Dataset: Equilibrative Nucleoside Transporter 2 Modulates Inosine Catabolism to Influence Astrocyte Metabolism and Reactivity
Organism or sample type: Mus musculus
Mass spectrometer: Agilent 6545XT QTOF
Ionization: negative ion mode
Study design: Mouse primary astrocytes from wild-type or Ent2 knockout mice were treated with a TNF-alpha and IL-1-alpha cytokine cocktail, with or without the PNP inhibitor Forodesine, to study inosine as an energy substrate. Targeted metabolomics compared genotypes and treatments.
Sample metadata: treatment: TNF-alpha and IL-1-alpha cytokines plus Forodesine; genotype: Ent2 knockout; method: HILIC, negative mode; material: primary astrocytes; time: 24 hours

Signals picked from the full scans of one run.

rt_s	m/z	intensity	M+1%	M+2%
222	714.9	2.6e3	-	-
222	616.9	2.3e3	-	-
222	518.9	2.1e3	-	-
222	812.9	2.0e3	-	-
222	908.9	1.7e3	-	-
222	392.9	6.1e2	-	-
222	295.0	4.4e2	-	-
222	321.0	4.7e4	5	4
222	419.0	3.4e4	6	9
222	501.0	2.1e4	7	9
222	681.0	1.5e4	-	-
222	599.0	1.4e4	-	-
222	696.9	8.3e3	-	-
222	860.9	3.2e3	-	-
222	683.0	2.3e3	-	-
222	966.8	6.3e2	-	-
223	403.0	6.2e4	5	4
223	485.0	4.0e4	7	4
223	665.0	2.6e4	9	9
223	583.0	1.8e4	9	10
223	747.0	1.7e4	10	-
223	763.0	8.9e3	13	-
223	926.9	2.1e3	26	23
223	1008.9	1.3e3	-	-
223	868.8	6.8e2	-	-
223	1091.0	6.0e2	-	-
223	141.0	8.6e5	3	-
223	223.0	9.4e4	3	1
223	567.0	3.8e4	7	4
223	829.0	6.5e3	18	12
223	911.0	3.0e3	22	14
223	993.0	1.9e3	24	-
223	1075.0	9.9e2	-	-
223	950.9	7.3e2	-	-
224	649.0	4.8e4	10	5
224	731.0	3.5e4	12	5
224	1157.0	5.0e2	-	-
224	1025.9	4.6e2	-	-
224	1018.0	4.4e2	-	-
224	387.0	2.7e5	6	1
